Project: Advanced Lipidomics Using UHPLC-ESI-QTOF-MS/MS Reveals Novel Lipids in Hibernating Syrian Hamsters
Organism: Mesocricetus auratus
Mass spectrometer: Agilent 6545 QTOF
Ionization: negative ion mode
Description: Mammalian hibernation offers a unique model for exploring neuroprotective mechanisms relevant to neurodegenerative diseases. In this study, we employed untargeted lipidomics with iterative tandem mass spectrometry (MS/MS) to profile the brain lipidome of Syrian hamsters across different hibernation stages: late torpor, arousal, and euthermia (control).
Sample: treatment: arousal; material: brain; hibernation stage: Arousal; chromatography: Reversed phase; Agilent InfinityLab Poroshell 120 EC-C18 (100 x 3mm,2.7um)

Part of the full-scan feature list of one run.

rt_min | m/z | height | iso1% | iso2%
0.69 | 325.065 | 7.9e3 | - | -
0.69 | 286.076 | 6.9e3 | - | -
0.70 | 138.970 | 1.6e4 | - | -
0.70 | 195.992 | 8.0e3 | - | -
0.70 | 500.083 | 6.7e3 | 19 | -
0.71 | 174.041 | 1.0e5 | 6 | -
0.71 | 130.051 | 4.2e4 | 8 | -
0.71 | 577.129 | 2.8e4 | 20 | -
0.71 | 188.056 | 8.9e3 | - | -
0.71 | 401.051 | 6.3e3 | - | -
0.72 | 128.036 | 4.8e5 | 5 | -
0.72 | 122.970 | 2.8e5 | - | -
0.72 | 273.038 | 1.1e5 | 9 | -
0.72 | 303.083 | 8.9e4 | 14 | 3
0.72 | 296.008 | 7.6e4 | 9 | -
0.72 | 308.099 | 6.1e4 | 10 | -
0.72 | 285.073 | 6.0e4 | - | -
0.72 | 124.991 | 3.8e4 | - | -
0.72 | 240.018 | 3.6e4 | - | -
0.72 | 166.018 | 2.5e4 | - | -
0.72 | 328.034 | 2.3e4 | - | -
0.72 | 210.007 | 2.2e4 | - | -
0.72 | 322.114 | 2.1e4 | 15 | -
0.72 | 115.004 | 1.5e4 | 6 | -
0.72 | 314.018 | 1.5e4 | 11 | -
0.72 | 105.019 | 1.3e4 | - | -
0.72 | 123.969 | 1.3e4 | - | -
0.72 | 245.043 | 1.1e4 | - | -
0.72 | 178.018 | 9.3e3 | - | -
0.72 | 152.002 | 8.5e3 | - | -
0.72 | 124.966 | 8.2e3 | - | -
0.72 | 114.019 | 7.8e3 | - | -
0.72 | 241.014 | 6.7e3 | - | -
0.72 | 155.046 | 6.4e3 | - | -
0.72 | 185.021 | 6.2e3 | - | -
0.73 | 187.072 | 3.2e5 | 7 | 1
0.73 | 146.046 | 4.6e4 | 7 | -
0.73 | 140.035 | 3.5e4 | - | -
0.73 | 132.030 | 2.9e4 | - | -
0.73 | 102.056 | 2.9e4 | 6 | -
0.73 | 125.072 | 2.8e4 | 6 | 2
0.73 | 167.021 | 2.7e4 | 19 | -
0.73 | 218.103 | 2.3e4 | 13 | -
0.73 | 173.057 | 1.9e4 | - | -
0.73 | 190.018 | 1.8e4 | - | -
0.73 | 134.894 | 1.7e4 | - | -
0.73 | 165.040 | 1.6e4 | - | -
0.73 | 217.083 | 1.5e4 | - | -
0.73 | 112.040 | 1.4e4 | - | -
0.73 | 143.082 | 1.4e4 | 9 | -
0.73 | 133.014 | 1.2e4 | - | -
0.73 | 218.012 | 1.2e4 | - | -
0.73 | 198.988 | 1.0e4 | - | -
0.73 | 127.051 | 1.0e4 | - | -
0.73 | 169.062 | 8.2e3 | - | -
0.73 | 218.994 | 7.8e3 | - | -
0.73 | 197.807 | 7.5e3 | - | -
0.73 | 191.019 | 7.4e3 | - | -
0.73 | 137.024 | 7.2e3 | - | -
0.73 | 116.907 | 7.2e4 | - | -
0.73 | 118.904 | 6.9e4 | - | -
0.73 | 120.901 | 2.1e4 | - | -
0.73 | 161.045 | 1.0e4 | - | -
0.73 | 163.040 | 8.1e3 | - | -
0.74 | 118.992 | 1.2e5 | 2 | -
0.74 | 151.026 | 1.0e5 | 6 | -
0.74 | 108.020 | 7.1e3 | - | -
0.75 | 179.056 | 7.8e4 | 6 | -
0.75 | 162.982 | 4.5e4 | 3 | -
0.75 | 112.986 | 1.7e4 | - | -
0.75 | 220.941 | 1.1e4 | - | -
0.75 | 267.073 | 1.0e4 | 12 | -
0.75 | 146.983 | 9.3e3 | - | -
0.76 | 124.007 | 7.2e4 | 3 | 6
0.76 | 955.971 | 2.7e4 | 18 | 33
0.76 | 1081.898 | 1.6e4 | 25 | 101
0.76 | 130.061 | 9.8e3 | - | -
0.76 | 430.071 | 7.6e3 | 13 | -
0.76 | 222.135 | 6.8e3 | 12 | -
0.76 | 181.071 | 6.5e3 | - | -
0.76 | 212.065 | 6.3e3 | - | -
0.77 | 141.017 | 7.5e4 | 4 | 1
0.77 | 145.062 | 5.4e4 | 7 | 2
0.77 | 112.051 | 1.2e4 | 8 | -
0.78 | 135.031 | 4.8e4 | 7 | -
0.78 | 134.047 | 3.9e4 | - | -
0.78 | 104.035 | 1.5e4 | 4 | -
0.78 | 156.991 | 1.2e4 | 5 | 9
0.78 | 114.056 | 1.1e4 | 7 | -
0.78 | 338.244 | 7.6e3 | 24 | -
0.78 | 111.020 | 3.2e4 | 4 | -
0.78 | 118.051 | 1.6e4 | - | -
0.78 | 116.072 | 6.3e3 | 12 | -
0.80 | 130.087 | 2.0e4 | 9 | -
0.80 | 242.176 | 8.9e3 | 15 | -
0.80 | 115.020 | 8.0e3 | - | -
0.81 | 164.071 | 1.0e4 | 15 | -
0.81 | 144.045 | 7.3e3 | - | -
0.82 | 180.066 | 9.9e3 | - | -
0.83 | 239.068 | 7.5e3 | 9 | -
0.84 | 135.043 | 9.2e3 | 13 | -
0.86 | 219.102 | 6.7e3 | 18 | -
0.87 | 368.059 | 2.1e4 | 13 | 6
0.88 | 352.064 | 6.6e3 | 17 | -
0.88 | 138.019 | 1.7e4 | 7 | -
0.89 | 293.175 | 9.9e3 | 17 | -
0.98 | 179.071 | 2.2e4 | 11 | -
0.99 | 157.123 | 1.1e4 | 10 | -
0.99 | 133.014 | 8.1e3 | - | -
1.07 | 473.218 | 1.7e4 | 28 | 5
1.13 | 343.228 | 1.3e4 | 25 | 4
1.18 | 319.228 | 1.2e4 | 27 | 4
1.24 | 265.147 | 1.2e4 | 13 | -
1.41 | 309.173 | 6.7e3 | 14 | -
1.48 | 199.170 | 3.2e4 | 16 | 1
1.64 | 568.268 | 7.5e3 | 33 | 10
1.68 | 225.186 | 7.4e3 | 19 | -
1.68 | 122.969 | 3.9e4 | - | -
1.78 | 213.186 | 7.6e3 | 15 | -
2.01 | 325.217 | 2.0e4 | 24 | 4
2.03 | 524.278 | 9.1e3 | 33 | 6
2.08 | 301.217 | 2.0e4 | 20 | 4
2.10 | 500.278 | 7.0e3 | 28 | 8
2.16 | 602.346 | 6.5e3 | 34 | 8
2.17 | 227.201 | 1.9e5 | 14 | 1
2.17 | 524.278 | 6.5e4 | 28 | 5
2.17 | 100.968 | 4.1e4 | - | -
2.17 | 606.280 | 8.5e3 | 34 | -
2.18 | 168.972 | 8.4e3 | - | -
2.22 | 277.217 | 2.4e4 | 18 | -
2.24 | 500.278 | 4.8e4 | 25 | 5
2.24 | 582.281 | 7.0e3 | 26 | -
2.38 | 253.217 | 3.9e5 | 16 | -
2.40 | 491.238 | 1.0e4 | 26 | 7
2.40 | 554.346 | 6.9e3 | 37 | 8
2.41 | 327.236 | 5.5e6 | 32 | 4
2.41 | 283.244 | 6.0e4 | 23 | 3
2.41 | 409.236 | 3.9e4 | 29 | 5
2.41 | 655.473 | 3.3e4 | 45 | 12
2.41 | 677.455 | 1.7e4 | 49 | 10
2.41 | 425.215 | 1.0e4 | 27 | 102
2.48 | 241.217 | 2.3e4 | 16 | 2
2.57 | 467.238 | 1.1e4 | 27 | 6
2.57 | 259.243 | 1.0e4 | 21 | -
2.57 | 711.457 | 7.3e3 | 39 | 10
2.58 | 303.236 | 6.2e6 | - | -
2.58 | 304.237 | 2.4e6 | 11 | 1
2.58 | 385.236 | 5.1e4 | 24 | 4
2.58 | 607.473 | 2.5e4 | 43 | 9
2.58 | 629.455 | 2.1e4 | 41 | 11
2.58 | 401.216 | 1.2e4 | 30 | 80
2.58 | 798.565 | 7.3e3 | 49 | 16
2.58 | 1224.234 | 6.8e3 | 46 | 14
2.60 | 554.346 | 5.0e4 | 28 | 6
2.62 | 241.217 | 9.1e4 | 16 | 2
2.67 | 279.233 | 1.0e6 | 19 | 2
2.67 | 361.259 | 1.7e4 | 21 | 3
2.67 | 361.236 | 6.5e3 | 23 | -
2.68 | 478.293 | 7.1e3 | 25 | -
2.69 | 452.278 | 2.1e4 | 24 | 4
2.77 | 580.362 | 3.3e4 | 30 | 7
2.78 | 406.296 | 2.6e4 | 25 | 5
2.80 | 329.248 | 1.2e5 | 20 | 3
2.80 | 305.248 | 6.8e3 | 29 | -
2.82 | 267.232 | 4.5e4 | 16 | -
2.85 | 461.290 | 6.3e3 | - | -
2.86 | 478.293 | 4.4e4 | 23 | 5
2.86 | 560.296 | 7.5e3 | 27 | 7
2.90 | 528.309 | 1.2e4 | 30 | 6
2.91 | 329.249 | 4.3e5 | 22 | 3
2.95 | 461.291 | 3.9e4 | 26 | 5
2.99 | 305.249 | 3.7e5 | 21 | 2
3.05 | 437.290 | 3.1e4 | 26 | 5
3.06 | 223.028 | 2.0e4 | 17 | 13
3.06 | 239.059 | 1.1e4 | 22 | 15
3.06 | 633.509 | 9.2e3 | 47 | 9
3.07 | 436.283 | 9.3e3 | - | -
3.07 | 255.235 | 5.0e6 | 24 | 2
3.07 | 337.236 | 4.4e4 | 22 | 4
3.07 | 511.473 | 2.1e4 | 33 | 6
3.07 | 419.239 | 1.3e4 | 24 | 4
3.07 | 353.216 | 8.8e3 | 23 | 60
3.07 | 501.242 | 6.6e3 | 29 | 7
3.14 | 355.264 | 2.8e4 | 24 | 4
3.15 | 305.249 | 1.8e5 | 20 | 2
3.17 | 358.296 | 1.2e4 | 24 | 5
3.21 | 462.299 | 2.8e4 | 26 | 5
3.27 | 281.251 | 6.4e6 | - | -
3.27 | 282.253 | 2.1e6 | - | -
3.27 | 363.251 | 6.8e4 | 20 | 3
3.27 | 563.504 | 4.3e4 | 41 | 9
3.27 | 585.486 | 1.6e4 | 38 | 9
3.27 | 379.231 | 1.6e4 | 24 | 52
3.27 | 1202.249 | 6.5e3 | 42 | 11
3.27 | 749.492 | 6.5e3 | 49 | 12
3.27 | 445.254 | 1.8e4 | 26 | 4
3.27 | 667.489 | 1.1e4 | 40 | 11
3.27 | 527.257 | 8.9e3 | 26 | 7
3.31 | 331.265 | 1.6e6 | 21 | 2
3.32 | 413.267 | 1.0e4 | 26 | -
3.36 | 384.311 | 4.1e4 | 22 | 4
3.40 | 389.291 | 2.8e5 | 21 | 3
3.42 | 269.248 | 5.7e4 | 19 | 2
3.45 | 582.377 | 1.5e4 | 34 | 8
3.53 | 389.292 | 1.6e6 | 20 | 3
3.53 | 255.233 | 1.9e5 | 16 | 2
3.53 | 269.248 | 1.1e5 | 17 | 2
3.53 | 349.275 | 4.3e4 | 20 | -
3.53 | 480.310 | 3.9e4 | 26 | 5
3.53 | 365.246 | 1.8e4 | 20 | 30
3.53 | 375.272 | 7.6e3 | 33 | 48
3.53 | 562.312 | 6.4e3 | 32 | -
3.54 | 398.265 | 8.2e3 | - | -
3.56 | 415.306 | 1.4e4 | 27 | -
3.58 | 307.264 | 2.2e5 | 21 | -
3.64 | 357.279 | 1.6e4 | 26 | 5
3.64 | 506.324 | 6.4e3 | 31 | -
3.68 | 415.306 | 6.7e4 | 20 | -
3.69 | 295.264 | 3.2e4 | 20 | -
3.74 | 223.028 | 1.1e4 | - | -
3.74 | 313.078 | 7.6e3 | 27 | 15
3.82 | 403.306 | 9.1e3 | 28 | -
3.87 | 333.279 | 5.7e4 | 23 | 3
3.88 | 464.314 | 1.3e4 | - | -
3.92 | 242.175 | 7.1e3 | 15 | -
3.94 | 403.306 | 3.5e4 | 21 | 4
3.97 | 283.266 | 5.1e6 | 25 | 2
3.97 | 365.267 | 5.1e4 | 22 | 3
3.97 | 567.535 | 1.6e4 | 42 | 8
3.97 | 589.517 | 8.3e3 | 41 | 8
3.97 | 671.520 | 6.7e3 | 37 | 9
3.97 | 691.553 | 6.2e3 | 52 | 22
3.98 | 447.270 | 1.7e4 | 23 | 5
3.98 | 381.247 | 1.3e4 | 24 | 57
3.98 | 529.273 | 9.2e3 | 30 | 6
4.04 | 359.295 | 9.8e4 | 23 | 3
4.09 | 309.280 | 1.1e6 | 20 | 2
4.09 | 391.282 | 9.9e3 | 27 | 5
4.16 | 399.311 | 1.1e5 | 21 | 3
4.19 | 417.322 | 9.9e5 | 22 | 3
4.19 | 393.277 | 3.1e4 | 23 | 32
4.19 | 377.306 | 1.3e4 | 28 | 4
4.19 | 641.572 | 9.9e3 | 47 | 11
4.19 | 613.540 | 6.9e3 | 35 | 11
4.26 | 940.001 | 2.3e4 | - | -
4.31 | 223.028 | 3.9e4 | 18 | 11
4.31 | 239.059 | 2.3e4 | 21 | 16
4.31 | 313.077 | 1.4e4 | 27 | 16
4.31 | 165.040 | 1.3e4 | 17 | 8
4.31 | 423.310 | 8.8e3 | 43 | -
4.31 | 417.324 | 4.8e6 | 32 | 5
4.31 | 393.278 | 1.2e5 | 22 | 29
4.31 | 335.295 | 4.3e4 | 24 | 3
4.31 | 403.304 | 2.0e4 | 30 | 28
4.31 | 141.016 | 1.8e4 | - | -
4.31 | 441.264 | 1.7e4 | 28 | 19
4.31 | 425.306 | 1.4e4 | 21 | 4
4.31 | 277.184 | 1.3e4 | 22 | 6
4.31 | 641.572 | 1.3e4 | 43 | -
4.31 | 311.168 | 1.1e4 | 19 | 6
4.31 | 291.199 | 1.1e4 | 20 | -
4.31 | 723.595 | 1.0e4 | 38 | 10
4.31 | 613.540 | 9.9e3 | 38 | 11
4.31 | 305.215 | 9.3e3 | 18 | -
4.31 | 339.199 | 8.9e3 | 23 | 7
4.31 | 468.302 | 6.6e3 | 50 | -
4.32 | 325.183 | 1.1e4 | 24 | 7
4.32 | 419.263 | 8.3e3 | 27 | -
4.32 | 437.273 | 7.1e3 | 30 | 35
4.33 | 377.306 | 5.5e4 | 22 | -
4.33 | 100.933 | 2.2e4 | - | -
4.36 | 459.326 | 1.0e4 | 37 | 8
4.39 | 297.279 | 2.8e4 | 23 | 4
4.40 | 443.337 | 2.4e4 | 28 | 5
4.47 | 323.294 | 1.1e4 | 20 | -
4.55 | 361.310 | 7.8e3 | 23 | -
4.58 | 940.000 | 2.6e4 | - | -
4.67 | 431.337 | 9.2e3 | 29 | 6
4.78 | 401.327 | 1.0e4 | 27 | -
4.79 | 311.295 | 5.9e4 | 19 | 3
4.81 | 223.027 | 2.3e4 | 18 | 10
4.81 | 239.059 | 1.3e4 | 20 | 15
4.86 | 337.311 | 1.3e5 | 22 | 3
4.93 | 445.353 | 1.4e4 | 28 | 6
5.01 | 1063.027 | 1.7e4 | 111 | -
5.01 | 1074.018 | 1.1e4 | 116 | -
5.05 | 363.326 | 1.9e4 | 28 | 4
5.08 | 445.353 | 1.4e5 | 25 | 4
5.15 | 471.368 | 8.4e3 | 26 | -
5.25 | 325.311 | 6.9e3 | 23 | -
5.32 | 351.326 | 2.0e4 | 26 | -
5.39 | 112.985 | 6.9e3 | - | -
5.41 | 928.470 | 8.7e3 | 96 | -
5.44 | 223.027 | 1.6e4 | 16 | 12
5.44 | 239.059 | 9.6e3 | 27 | 16
5.50 | 917.479 | 2.2e4 | 87 | -
5.51 | 958.481 | 7.0e3 | 91 | -
5.74 | 804.529 | 1.2e4 | 43 | 18
5.80 | 339.326 | 1.9e4 | 24 | 4
5.82 | 881.517 | 7.7e3 | 47 | 18
5.86 | 365.342 | 1.8e4 | 28 | 4
6.00 | 857.518 | 6.0e4 | 44 | 14
6.01 | 793.501 | 1.1e4 | 44 | 15
6.12 | 883.534 | 5.1e4 | 50 | 14
6.12 | 473.384 | 1.8e4 | 32 | 7
6.14 | 819.517 | 1.1e4 | 54 | 17
6.15 | 1544.867 | 1.4e4 | 80 | 39
6.20 | 769.502 | 2.5e4 | 45 | 12
6.26 | 832.512 | 8.2e3 | - | -
6.27 | 223.027 | 1.3e4 | 17 | 12
6.27 | 239.059 | 7.3e3 | 21 | 15
6.28 | 834.508 | 1.4e4 | 49 | 17
6.34 | 822.540 | 6.9e4 | 43 | 15
6.34 | 795.517 | 1.9e4 | 48 | 12
6.44 | 353.342 | 6.5e3 | 30 | 6
6.51 | 810.508 | 7.6e3 | 47 | 11
6.58 | 806.546 | 1.4e5 | 43 | 14
7.04 | 808.561 | 2.0e4 | 49 | 16
7.15 | 761.581 | 1.5e4 | 46 | 13
7.16 | 367.357 | 2.3e4 | 28 | 4
7.20 | 967.551 | 8.7e3 | 62 | 17
7.23 | 885.550 | 2.0e5 | 47 | 13
7.24 | 821.534 | 1.8e4 | 46 | 24
7.24 | 596.471 | 1.2e4 | 44 | 13
7.25 | 747.518 | 1.1e5 | 42 | 9
7.25 | 479.323 | 4.3e4 | 32 | 11
7.25 | 118.924 | 3.2e4 | - | -
7.25 | 465.307 | 1.4e4 | 34 | -
7.25 | 152.992 | 9.7e3 | - | -
7.25 | 122.969 | 7.0e4 | - | -
7.25 | 325.184 | 1.2e4 | - | -
7.25 | 311.168 | 1.1e4 | 18 | 7
7.25 | 291.199 | 1.1e4 | 16 | -
7.25 | 579.393 | 1.0e4 | 41 | 21
7.25 | 305.215 | 8.5e3 | 20 | -
7.25 | 339.199 | 8.4e3 | 22 | 9
7.26 | 277.184 | 1.4e4 | 18 | 5
7.28 | 1020.515 | 7.3e3 | 64 | 23
7.29 | 834.529 | 1.0e5 | 47 | 14
7.29 | 938.513 | 1.7e4 | 51 | 17
7.30 | 856.510 | 3.0e4 | 47 | 15
7.34 | 760.512 | 9.8e3 | - | -
7.38 | 223.027 | 2.0e4 | 20 | 11
7.39 | 594.510 | 7.7e4 | 35 | 8
7.39 | 239.059 | 1.2e4 | 20 | 14
7.39 | 313.077 | 7.0e3 | 27 | 17
7.40 | 946.578 | 1.3e4 | 55 | 18
7.40 | 409.276 | 7.7e3 | - | -
7.41 | 864.575 | 5.3e4 | 49 | 14
7.43 | 773.533 | 1.4e4 | 48 | 11
7.49 | 787.596 | 9.3e3 | 44 | 14
7.50 | 797.533 | 2.6e4 | 45 | -
7.50 | 872.562 | 1.2e4 | 46 | 15
7.51 | 790.560 | 5.0e4 | 44 | 11
7.57 | 808.510 | 7.2e3 | 47 | -
7.58 | 786.528 | 2.7e4 | 43 | -
7.59 | 838.538 | 1.2e4 | 56 | -
7.60 | 890.590 | 9.6e3 | 57 | 19
7.62 | 762.508 | 1.5e5 | 46 | 11
7.62 | 844.510 | 2.2e4 | 49 | 14
7.62 | 926.513 | 7.8e3 | 58 | 16
7.68 | 850.571 | 3.1e4 | 47 | 16
7.70 | 810.527 | 7.7e3 | 45 | 18
7.72 | 922.578 | 1.6e4 | 51 | 17
7.73 | 840.576 | 8.3e4 | 46 | 12
7.74 | 1004.581 | 6.5e3 | 61 | 19
7.77 | 876.587 | 1.4e4 | 50 | 20
7.80 | 788.524 | 8.0e4 | 44 | -
7.81 | 870.526 | 1.3e4 | 55 | -
7.86 | 381.373 | 8.4e3 | - | -
7.92 | 866.590 | 1.6e4 | 50 | 18
7.94 | 816.575 | 4.0e4 | 44 | -
7.94 | 898.578 | 9.4e3 | 56 | 19
7.94 | 902.513 | 6.3e3 | 49 | 16
7.95 | 738.508 | 9.9e4 | 41 | 10
7.95 | 820.510 | 1.6e4 | 46 | 16
7.95 | 714.507 | 8.6e3 | 42 | 11
7.95 | 687.496 | 7.9e3 | 45 | -
8.04 | 834.576 | 2.6e4 | 48 | 17
8.09 | 902.602 | 9.6e3 | 56 | 19
8.10 | 860.592 | 1.2e4 | 53 | 21
8.16 | 846.526 | 1.8e4 | - | -
8.17 | 764.523 | 1.0e5 | 43 | 11
8.18 | 928.528 | 7.4e3 | 51 | 17
8.19 | 847.529 | 8.7e3 | - | -
8.29 | 853.590 | 6.7e3 | - | -
8.32 | 852.587 | 1.4e4 | - | -
8.41 | 740.522 | 1.0e4 | 42 | 14
8.42 | 473.400 | 1.5e5 | 29 | 5
8.45 | 886.607 | 2.1e4 | 51 | 17
8.45 | 910.518 | 9.8e3 | 54 | -
8.48 | 746.513 | 1.6e5 | 45 | 11
8.49 | 828.515 | 2.3e4 | 49 | 15
8.68 | 836.591 | 1.7e4 | 48 | 17
8.69 | 854.531 | 1.8e4 | 52 | -
8.70 | 772.528 | 1.2e5 | 47 | 12
8.71 | 936.533 | 7.5e3 | - | -
8.72 | 805.579 | 4.2e4 | 43 | 15
8.72 | 828.599 | 1.9e4 | 42 | 12
8.72 | 808.592 | 8.8e3 | 49 | 14
